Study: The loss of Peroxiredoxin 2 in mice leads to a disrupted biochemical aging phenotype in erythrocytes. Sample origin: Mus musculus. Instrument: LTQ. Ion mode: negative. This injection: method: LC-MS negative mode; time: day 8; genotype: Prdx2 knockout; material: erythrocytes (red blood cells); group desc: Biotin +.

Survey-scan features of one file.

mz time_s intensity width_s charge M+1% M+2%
724.1 43 2.1e4 2 - - -
413.1 43 2.1e4 2 - - -
444.0 43 2.0e4 3 - - -
575.8 43 2.0e4 5 - - -
691.8 43 1.9e4 2 - - -
634.7 43 1.9e4 1 - - -
536.7 43 1.8e4 5 - - -
701.7 43 1.8e4 2 1 65 -
298.0 43 1.8e4 4 - - -
700.6 43 1.8e4 2 - - -
764.5 43 1.8e4 3 - - -
167.1 43 1.7e4 4 - - -
391.1 43 1.7e4 3 - - -
622.6 43 1.7e4 5 - - -
288.0 43 1.7e4 4 - - -
416.9 43 1.7e4 2 - - -
429.6 43 1.7e4 6 - - -
592.8 43 1.6e4 3 - - -
626.9 43 1.6e4 3 - - -
313.8 43 1.6e4 3 - - -
800.4 43 1.6e4 4 - - -
679.7 43 1.6e4 3 - - -
694.8 44 2.5e4 5 - - -
610.9 44 2.4e4 2 - - -
385.7 44 2.0e4 4 - - -
726.6 44 1.9e4 4 - - -
344.2 44 4.1e4 3 - - -
150.3 44 4.1e4 2 - - -
149.0 44 2.2e4 9 - - -
306.1 46 1.8e5 3 1 16 -
173.1 46 2.9e4 4 - - -
328.1 46 2.7e4 5 - - -
130.1 46 1.8e4 3 - - -
355.1 46 4.4e4 3 1 16 -
346.1 47 5.5e4 3 - - -
228.1 50 2.0e4 3 - - -
113.1 50 2.4e4 3 - - -
288.1 53 2.7e4 2 1 13 4
127.1 60 2.1e4 3 - - -
151.1 67 3.9e5 3 1 7 6
196.9 67 2.8e4 3 1 14 -
302.9 67 1.6e4 3 1 13 9
107.0 70 1.7e5 130 - - -
135.1 73 4.4e4 2 - - -
229.7 77 1.8e4 2 - - -
168.0 77 7.3e4 2 1 11 -
661.9 79 9.1e5 1 1 23 6
218.1 83 4.1e4 2 1 14 -
133.2 85 9.2e5 2 1 8 -
178.9 85 6.7e4 2 1 11 -
224.1 86 2.5e4 2 1 15 7
138.1 91 6.2e4 2 1 15 -
121.1 98 5.1e4 4 - - -
435.0 107 5.2e4 2 1 27 9
122.4 107 1.7e4 3 - - -
240.1 113 4.0e4 2 1 17 -
435.0 113 2.6e4 3 1 29 10
172.1 114 5.8e5 2 1 9 1
171.3 114 5.3e4 3 - - -
218.0 114 3.0e4 2 1 15 -
233.9 114 1.7e4 2 1 15 -
208.2 129 1.8e6 2 1 12 2
417.0 129 2.8e5 2 1 26 5
253.9 129 1.3e5 2 - - -
207.2 129 1.1e5 3 - - -
416.1 129 5.8e4 2 - - -
625.8 129 5.1e4 2 1 33 -
253.2 129 2.5e4 3 - - -
624.9 129 2.3e4 2 - - -
359.1 132 2.4e4 2 1 18 4
122.9 159 7.8e4 46 - - -
213.0 172 6.1e4 2 - - -
274.8 172 4.0e4 2 1 5 -
198.1 174 2.5e6 2 1 11 -
200.1 174 7.9e5 2 1 11 1
259.6 174 6.4e4 2 1 22 -
396.7 174 1.9e5 2 1 28 -
398.8 174 9.3e4 2 1 25 19
243.8 174 8.5e4 2 1 17 -
245.8 174 2.9e4 2 1 12 -
258.9 174 2.0e4 2 - - -
261.7 174 1.9e4 2 1 15 -
226.1 185 1.9e4 2 - - -
242.0 188 4.4e5 2 1 13 -
244.0 188 4.0e5 2 1 12 1
486.7 188 3.8e4 2 1 29 -
488.6 188 2.9e4 1 1 17 -
484.6 188 2.5e4 2 1 31 -
287.7 188 2.0e4 2 - - -
486.1 188 1.8e4 4 - - -
122.4 218 1.6e4 5 - - -
143.2 219 4.1e4 3 - - -
281.2 229 3.4e4 3 1 19 -
150.1 236 1.8e4 5 - - -
242.2 238 1.6e4 2 - - -
157.3 243 4.6e5 3 - - -
158.2 243 4.5e6 2 1 8 1
204.1 243 5.8e4 3 1 14 5
314.8 243 2.3e4 2 - - -
203.3 243 1.8e4 3 - - -
156.4 243 6.0e4 3 - - -
106.4 243 2.5e4 5 - - -
143.2 246 8.7e4 2 1 16 -
604.1 246 2.4e4 4 1 29 13
106.5 253 3.1e4 7 - - -
253.1 256 1.8e4 2 - - -
122.4 258 2.1e4 6 - - -
512.2 262 2.4e4 2 1 27 13
229.0 263 2.6e4 4 1 20 -
122.4 264 1.9e4 4 - - -
211.1 273 2.5e4 3 - - -
157.2 276 1.1e5 3 - - -
293.1 279 1.9e5 2 1 20 4
243.2 281 3.5e5 2 1 14 2
288.8 281 2.0e4 3 1 17 -
305.1 284 4.9e4 2 1 21 5
424.8 288 7.2e4 2 1 13 -
362.9 288 3.0e4 2 - - -
311.1 289 3.0e4 2 1 28 -
299.3 290 1.8e4 2 1 22 -
313.2 291 4.3e4 2 1 23 14
190.3 295 6.9e6 2 1 10 1
236.1 295 8.4e4 2 1 16 -
381.2 295 2.9e4 2 1 17 -
189.5 296 1.6e6 2 - - -
257.2 296 2.4e4 2 - - -
380.3 296 1.7e4 2 - - -
187.4 296 1.9e4 2 - - -
297.2 298 1.3e5 2 1 15 -
171.2 298 6.9e4 2 - - -
311.1 298 1.7e4 2 - - -
645.1 300 3.0e4 2 1 30 8
339.2 300 2.3e4 2 1 21 -
474.7 301 8.1e4 2 1 9 5
412.9 301 4.2e4 1 1 8 5
257.2 303 2.3e4 2 1 29 -
211.1 304 2.1e4 2 - - -
407.4 304 1.9e4 1 1 24 -
279.2 304 7.2e4 2 1 20 -
271.2 304 5.1e4 2 1 17 -
292.0 304 2.2e4 2 - - -
339.2 305 7.8e4 2 - - -
330.6 306 2.3e4 1 - - -
377.8 307 3.7e4 2 1 27 12
316.3 307 2.0e4 2 - - -
341.1 307 2.7e4 2 1 25 -
335.3 307 1.7e4 2 - - -
277.1 307 7.1e5 2 1 16 -
338.7 307 2.9e5 2 1 20 -
194.1 307 5.1e4 2 1 17 -
185.2 307 4.1e4 4 - - -
353.3 308 2.5e4 2 1 27 -
310.8 308 3.3e5 1 1 14 -
149.2 308 4.2e4 3 - - -
249.2 309 3.3e5 2 1 18 3
301.0 309 2.5e4 3 1 27 -
263.3 309 2.5e4 2 1 24 -
742.2 309 5.9e4 2 1 47 19
325.2 310 1.9e4 2 - - -
364.1 310 1.8e4 4 - - -
362.8 310 3.7e4 3 - - -
317.2 310 4.1e5 1 - - -
367.3 310 7.5e4 3 1 25 -
378.7 310 2.8e4 2 - - -
266.4 310 1.9e4 2 - - -
726.3 310 1.8e4 3 1 64 -
290.2 311 2.1e4 1 - - -
355.2 312 2.5e4 2 - - -
305.3 312 1.8e4 3 1 34 -
463.7 312 2.8e4 3 - - -
402.2 312 2.8e4 3 - - -
381.3 313 3.1e5 3 1 23 4
222.3 313 2.5e4 2 - - -
404.2 313 2.3e4 2 - - -
199.2 313 4.2e5 2 1 15 -
316.8 313 2.2e4 2 - - -
367.3 313 2.4e4 2 - - -
330.6 314 3.0e4 5 - - -
359.3 314 2.9e4 2 - - -
322.4 314 1.8e4 3 - - -
646.1 314 2.2e5 2 1 41 10
632.1 314 4.5e4 2 1 44 18
106.1 314 2.3e4 6 - - -
269.3 315 4.5e4 2 - - -
456.6 315 7.6e5 2 1 18 3
412.8 315 1.3e5 2 - - -
395.3 315 4.7e4 3 1 32 -
412.2 315 3.2e4 3 - - -
474.4 315 3.1e4 3 - - -
453.3 315 2.9e4 2 - - -
488.2 315 2.9e4 2 1 27 13
387.1 315 1.8e4 4 - - -
442.5 315 1.6e4 3 - - -
455.4 315 7.1e4 2 - - -
478.0 315 3.5e4 2 - - -
358.5 315 3.3e4 3 - - -
417.1 315 2.7e4 2 - - -
443.4 315 2.5e4 2 - - -
444.5 315 2.3e4 1 - - -
473.6 315 1.8e4 2 - - -
454.2 315 1.6e4 2 - - -
297.3 316 1.1e5 3 1 21 -
296.3 316 5.9e4 2 - - -
265.3 316 4.9e4 2 1 18 -
227.2 316 4.4e4 3 - - -
418.9 316 3.5e4 2 - - -
250.4 316 3.4e4 2 - - -
357.0 316 3.3e4 2 - - -
730.4 316 2.3e4 2 - - -
225.2 316 5.8e4 2 - - -
295.3 316 2.1e4 5 - - -
273.1 317 2.5e4 3 - - -
238.4 317 2.4e4 3 - - -
854.4 317 2.3e4 6 1 50 -
288.3 317 1.8e4 2 - - -
99.2 317 1.7e4 2 - - -
213.2 317 4.0e7 2 1 14 2
426.9 317 2.8e6 1 1 23 4
258.9 317 8.4e5 2 1 12 3
424.9 317 5.5e4 2 - - -
397.3 317 3.7e4 5 - - -
861.2 317 3.1e4 2 - - -
830.2 317 3.0e4 2 - - -
847.2 317 2.9e4 2 - - -
380.2 317 2.7e4 1 - - -
274.1 317 2.5e4 3 - - -
467.4 317 2.1e4 2 1 32 -
237.2 317 2.1e4 2 - - -
475.3 317 2.1e4 3 1 45 -
377.1 317 2.0e4 2 - - -
268.7 317 1.7e4 2 - - -
439.4 317 1.7e4 4 - - -
426.3 318 3.2e5 2 - - -
328.3 318 5.0e4 2 - - -
410.4 318 2.2e4 3 - - -
335.1 318 2.1e4 2 - - -
325.6 318 2.0e4 2 - - -
423.0 318 1.9e4 2 - - -
500.2 318 1.8e4 2 - - -
858.6 318 1.7e4 2 - - -
277.2 318 2.6e5 2 - - -
338.8 318 1.8e5 2 1 27 -
299.3 318 1.4e5 2 - - -
310.4 318 6.0e4 2 - - -
106.3 318 4.6e4 4 - - -
279.3 318 3.3e4 3 - - -
122.2 318 1.9e4 2 - - -
109.1 318 1.7e4 68 - - -
399.1 318 5.2e4 2 1 41 -
547.4 318 2.3e4 2 - - -
398.4 318 1.8e4 2 - - -
409.3 319 7.5e4 3 - - -
359.2 319 5.8e4 3 1 32 -
383.0 319 4.2e4 2 - - -
444.6 319 2.5e4 1 - - -
460.5 319 1.9e4 3 - - -
385.1 319 1.7e5 3 1 21 -
372.8 319 7.4e4 2 1 19 27
275.2 319 1.9e4 3 1 29 -
388.5 319 1.9e4 3 - - -
475.2 319 1.8e4 2 - - -
309.3 319 1.6e4 5 - - -
311.2 319 2.1e5 2 1 17 -
324.3 319 5.1e4 2 - - -
364.2 319 2.2e4 4 - - -
456.4 319 2.0e4 4 - - -
372.1 319 1.8e4 2 - - -
413.1 319 1.6e4 6 1 41 -
239.2 320 4.2e4 2 1 13 -
512.5 320 1.7e4 3 - - -
254.4 321 1.4e7 2 1 14 1
253.5 321 4.4e6 2 - - -
252.5 321 8.2e5 2 - - -
509.3 321 5.8e5 2 1 20 4
300.2 321 2.1e5 2 - - -
251.5 321 1.8e5 2 - - -
507.2 321 1.3e5 2 - - -
299.3 321 1.3e5 2 - - -
421.3 321 9.0e4 2 1 18 17
506.4 321 4.5e4 2 - - -
298.3 321 3.0e4 3 - - -
467.0 321 2.7e4 2 - - -
337.3 321 2.0e4 2 - - -
854.4 321 1.9e4 2 - - -
459.3 321 1.8e4 3 - - -
848.2 321 1.8e4 2 - - -
322.4 321 1.8e4 3 - - -
314.6 321 1.6e4 8 - - -
291.3 321 1.7e5 2 1 19 -
482.2 321 3.5e4 2 - - -
250.4 321 3.4e4 2 - - -
313.3 321 2.7e4 4 - - -
861.2 321 2.0e4 2 1 54 -
858.0 321 1.7e4 4 - - -
227.3 321 1.8e6 2 1 16 2
352.8 321 1.3e5 2 - - -
272.9 321 4.7e4 2 - - -
455.0 321 3.6e4 2 - - -
338.4 321 2.8e4 2 - - -
497.4 321 2.0e4 2 1 45 -
321.3 321 1.7e4 3 - - -
277.2 322 2.4e5 2 1 22 -
106.8 322 7.4e4 6 - - -
516.7 322 2.5e4 1 - - -
653.5 322 1.6e4 2 - - -
301.3 322 2.6e5 1 1 20 -
248.3 322 2.0e4 1 - - -
325.3 322 3.3e5 2 1 21 -
386.8 322 8.5e4 2 1 26 -
293.3 323 5.1e4 2 1 20 -
568.2 323 2.5e4 1 - - -
544.2 323 8.7e4 1 1 30 -
398.9 323 1.9e4 3 - - -
354.8 323 1.8e4 6 - - -
453.4 324 1.7e4 1 - - -
489.3 324 3.5e4 1 - - -
429.3 324 2.6e4 2 1 24 -
305.3 324 1.5e5 2 1 18 14
366.8 324 7.5e4 2 1 30 -
269.3 324 6.1e4 6 - - -
270.4 324 4.6e4 2 - - -
106.4 324 4.1e4 9 - - -
271.3 324 3.6e4 2 - - -
636.5 324 2.4e4 2 - - -
373.3 324 1.9e4 14 - - -
637.2 325 1.9e4 4 - - -
653.4 325 1.6e4 2 1 57 -
241.3 325 8.5e5 3 1 18 -
481.3 325 4.0e5 2 1 37 6
327.2 325 1.4e5 2 1 28 -
858.4 325 2.8e4 5 - - -
286.9 325 2.0e4 2 - - -
513.3 325 1.9e4 2 1 32 -
398.6 325 1.8e4 4 - - -
526.7 325 1.7e4 2 - - -
303.3 325 1.0e6 1 1 20 -
349.2 325 8.4e4 1 1 21 -
343.2 325 4.9e4 2 1 31 -
394.3 325 3.4e4 2 1 40 -
860.7 325 2.3e4 6 - - -
606.9 325 2.0e4 3 1 54 -
279.3 326 6.2e5 1 1 21 -
339.3 326 1.8e5 2 1 26 10
400.8 326 3.8e4 3 - - -
439.3 326 3.2e4 2 - - -
396.4 326 2.0e4 1 - - -
440.2 326 1.9e4 3 - - -
399.9 326 1.7e4 5 - - -
315.3 326 1.9e4 3 - - -
337.3 326 1.8e4 6 - - -
403.4 326 8.9e4 16 - - -
330.6 326 5.7e4 3 - - -
830.3 327 3.1e5 6 1 63 -
267.3 327 7.9e4 2 1 30 -
471.4 327 3.5e4 2 1 46 -
329.3 327 6.1e4 3 - - -
289.0 327 3.5e4 2 - - -
717.5 327 3.0e4 14 - - -
760.6 327 2.9e4 11 - - -
447.5 327 2.5e4 16 - - -
320.5 327 1.7e4 4 - - -
380.6 328 3.8e4 1 - - -
286.5 328 1.1e6 2 1 15 -
489.3 328 2.6e5 2 1 22 10
285.5 328 2.3e5 2 - - -
833.6 328 5.5e4 13 - - -
284.4 328 5.1e4 3 - - -
378.3 328 1.8e4 3 - - -
305.3 328 7.7e4 2 - - -
221.2 328 5.2e4 2 1 25 -
229.3 328 4.2e4 2 1 24 -
381.2 328 3.4e4 3 - - -
355.4 328 1.9e4 2 - - -
808.4 329 1.2e5 6 1 45 20
300.4 329 7.2e4 3 - - -
402.3 329 3.2e4 2 - - -
372.8 329 2.4e4 3 - - -
406.5 329 2.3e4 15 - - -
650.7 329 1.7e4 5 - - -
598.1 329 1.7e4 3 1 45 -
255.3 329 9.7e6 2 1 16 2
473.4 329 1.5e6 2 1 29 5
510.9 329 6.5e5 1 1 22 4
300.9 329 2.5e5 2 1 26 -
534.9 329 1.3e5 2 - - -
534.1 329 1.2e5 2 - - -
834.6 329 2.7e4 8 - - -
469.1 329 2.4e4 4 1 37 -
316.5 329 2.0e4 3 - - -
402.6 329 1.9e4 5 - - -
181.2 329 1.7e4 2 - - -
367.3 329 1.6e4 3 - - -
150.2 329 1.6e4 20 - - -
232.3 330 1.3e5 1 1 20 8
404.4 330 3.6e4 16 - - -
518.5 330 2.1e4 14 - - -
423.3 330 2.0e4 5 - - -
446.4 331 6.0e4 15 - - -
297.3 331 4.9e4 8 - - -
243.3 331 3.0e4 2 - - -
